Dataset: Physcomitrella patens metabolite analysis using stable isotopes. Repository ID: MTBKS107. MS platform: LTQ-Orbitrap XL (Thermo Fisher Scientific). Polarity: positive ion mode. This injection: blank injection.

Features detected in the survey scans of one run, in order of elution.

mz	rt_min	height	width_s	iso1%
308.207	33.87	4.1e3	80	-
266.233	33.87	4.0e3	108	-
574.359	33.87	3.9e3	157	-
415.233	33.87	3.7e3	111	-
184.961	33.87	3.7e3	52	-
432.223	33.87	3.1e3	18	-
498.291	33.87	3.0e3	31	-
215.128	33.91	8.4e3	793	-
257.138	33.91	7.8e3	1047	-
375.257	33.91	6.6e3	375	-
198.394	33.91	5.3e3	49	-
407.247	33.91	3.8e3	41	-
574.322	33.91	3.6e3	49	-
317.215	33.91	3.6e3	15	-
460.327	33.91	3.4e3	67	-
322.186	33.95	1.2e4	36	-
319.194	33.95	3.1e3	18	-
308.243	34.00	9.7e3	28	-
393.268	34.00	6.8e3	239	-
215.083	34.00	4.9e3	10	-
125.096	34.00	2.9e3	26	-
223.118	34.04	4.9e3	455	-
179.070	34.04	3.3e3	126	-
465.128	34.04	3.0e3	41	-
263.185	34.08	5.5e3	28	-
169.122	34.08	3.5e3	49	-
199.097	34.08	3.2e3	21	-
323.186	34.08	3.0e3	41	-
111.080	34.08	2.9e3	39	-
328.212	34.13	1.0e4	390	-
451.310	34.13	3.2e3	67	-
289.201	34.13	3.2e3	28	-
198.391	34.17	5.9e3	39	-
417.248	34.17	4.5e3	108	-
226.155	34.17	4.5e3	34	-
580.333	34.17	4.1e3	75	-
209.117	34.17	4.0e3	252	-
255.232	34.17	3.8e3	180	-
113.060	34.17	3.8e3	201	-
464.249	34.17	3.6e3	80	-
535.331	34.17	3.6e3	21	-
329.232	34.17	3.3e3	34	-
343.175	34.17	3.0e3	59	-
188.631	34.17	3.0e3	95	-
421.318	34.17	2.9e3	13	-
193.122	34.21	3.2e3	18	-
463.273	34.21	3.0e3	28	-
167.055	34.25	3.8e3	52	-
215.164	34.25	3.2e3	21	-
299.258	34.30	3.0e3	18	-
230.248	34.34	1.0e4	10	-
301.201	34.34	6.6e3	28	-
225.149	34.34	4.2e3	188	-
304.248	34.34	2.9e3	18	-
314.233	34.38	6.3e3	147	-
198.392	34.38	5.9e3	54	-
255.123	34.38	4.7e3	313	-
342.191	34.38	4.6e3	28	-
408.223	34.38	4.3e3	183	-
606.385	34.38	4.1e3	144	-
505.320	34.38	4.0e3	95	-
399.238	34.38	4.0e3	23	-
414.285	34.38	3.9e3	93	-
558.327	34.38	3.6e3	31	-
155.107	34.43	1.1e4	923	-
288.253	34.43	1.0e4	28	-
243.195	34.43	6.0e3	33	-
225.185	34.43	4.4e3	75	-
465.289	34.43	4.4e3	484	-
376.197	34.43	4.0e3	113	-
169.122	34.43	3.5e3	121	-
345.191	34.47	4.8e3	137	-
401.217	34.47	4.3e3	67	-
174.953	34.47	3.7e3	26	-
188.635	34.47	3.4e3	77	-
239.128	34.51	7.0e3	59	-
201.112	34.51	3.9e3	126	-
435.278	34.51	3.4e3	77	-
349.241	34.56	4.1e3	23	-
333.246	34.56	4.1e3	72	-
287.149	34.56	4.0e3	319	-
290.160	34.56	3.1e3	28	-
273.133	34.56	2.9e3	41	-
283.118	34.60	4.9e3	15	-
384.238	34.60	3.9e3	75	-
418.316	34.60	3.2e3	85	-
274.159	34.60	3.0e3	28	-
566.317	34.64	5.0e3	52	-
458.311	34.64	4.3e3	54	-
260.186	34.64	4.2e3	57	-
508.189	34.68	1.1e4	403	-
376.306	34.68	6.2e3	134	-
434.170	34.68	5.3e3	482	-
507.336	34.68	4.8e3	70	-
408.296	34.68	4.6e3	139	-
618.385	34.68	3.9e3	80	-
516.281	34.68	3.6e3	121	-
486.270	34.68	3.5e3	15	-
520.276	34.68	3.4e3	72	-
418.298	34.73	1.3e4	314	-
197.154	34.73	1.3e4	28	-
215.164	34.73	1.0e4	34	-
416.228	34.73	6.2e3	166	-
508.275	34.73	5.0e3	70	-
260.222	34.73	4.2e3	10	-
566.354	34.73	4.1e3	162	-
568.333	34.73	4.0e3	41	-
382.244	34.73	3.2e3	39	-
407.247	34.73	3.0e3	39	-
449.156	34.77	7.6e3	77	-
523.331	34.77	3.9e3	129	-
610.380	34.77	3.7e3	64	-
521.315	34.77	3.3e3	49	-
448.327	34.81	5.0e3	325	-
594.385	34.81	4.3e3	252	-
578.318	34.81	3.4e3	59	-
472.327	34.81	3.3e3	31	-
171.102	34.86	9.4e3	232	-
508.348	34.86	7.1e3	326	-
317.215	34.86	5.9e3	77	-
620.401	34.86	5.2e3	221	-
656.226	34.86	5.2e3	245	-
199.133	34.86	4.8e3	699	-
664.390	34.86	4.7e3	36	-
154.967	34.86	4.6e3	34	-
673.480	34.86	4.2e3	21	-
297.206	34.86	4.1e3	13	-
299.258	34.86	3.8e3	59	-
188.625	34.86	3.8e3	108	-
188.623	34.86	3.6e3	80	-
492.353	34.86	3.6e3	49	-
125.096	34.86	3.6e3	33	-
544.312	34.86	3.4e3	23	-
188.629	34.86	3.3e3	118	-
188.622	34.86	3.1e3	129	-
408.223	34.86	3.0e3	18	-
188.618	34.86	3.0e3	54	-
588.338	34.90	4.2e3	54	-
317.196	34.94	6.0e3	26	-
535.331	34.94	3.5e3	31	-
130.008	34.94	3.3e3	13	-
259.154	34.94	3.3e3	21	-
522.364	34.98	4.0e3	23	-
372.202	34.98	3.3e3	52	-
187.097	34.98	3.2e3	41	-
624.359	34.98	3.1e3	28	-
461.294	35.03	4.2e3	308	-
544.348	35.03	4.0e3	62	-
407.283	35.03	3.5e3	18	-
452.249	35.03	3.4e3	39	-
521.352	35.03	3.3e3	26	-
179.070	35.03	3.0e3	18	-
223.133	35.03	2.9e3	23	-
391.252	35.07	7.2e3	219	-
149.023	35.07	4.3e3	405	-
225.149	35.07	3.2e3	72	-
406.335	35.11	3.7e3	52	-
329.232	35.11	3.1e3	21	-
331.231	35.16	5.0e3	82	-
370.222	35.16	4.5e3	113	-
185.154	35.16	3.9e3	51	-
417.248	35.16	3.2e3	36	-
357.191	35.20	5.6e3	257	-
386.217	35.20	5.2e3	416	-
650.375	35.20	4.8e3	100	-
371.206	35.20	3.8e3	31	-
419.283	35.20	3.6e3	41	-
183.138	35.20	3.5e3	77	-
157.122	35.20	3.5e3	23	-
387.238	35.20	3.3e3	31	-
500.286	35.20	3.3e3	21	-
205.143	35.24	1.3e4	13	-
271.154	35.24	1.1e4	815	-
110.522	35.24	4.3e3	92	-
463.273	35.24	3.6e3	28	-
404.301	35.29	4.3e3	116	-
582.348	35.29	4.2e3	255	-
442.293	35.29	4.0e3	26	-
610.344	35.29	3.7e3	41	-
464.249	35.29	3.4e3	15	-
289.201	35.33	5.6e3	134	-
317.090	35.33	4.5e3	26	-
477.289	35.33	4.2e3	288	-
375.293	35.33	3.5e3	108	-
158.154	35.37	5.0e3	18	-
343.175	35.37	3.2e3	21	-
205.107	35.41	1.4e4	437	-
370.259	35.41	7.3e3	230	-
246.134	35.41	6.9e3	234	-
198.393	35.41	5.4e3	57	-
169.977	35.41	3.7e3	121	-
581.345	35.41	3.3e3	34	-
186.981	35.41	3.2e3	15	-
472.249	35.41	3.1e3	33	-
129.127	35.50	5.4e3	13	-
225.112	35.50	4.1e3	54	-
577.823	35.50	3.8e3	52	-
193.122	35.50	3.6e3	15	-
362.290	35.50	3.2e3	64	-
111.080	35.50	3.0e3	28	-
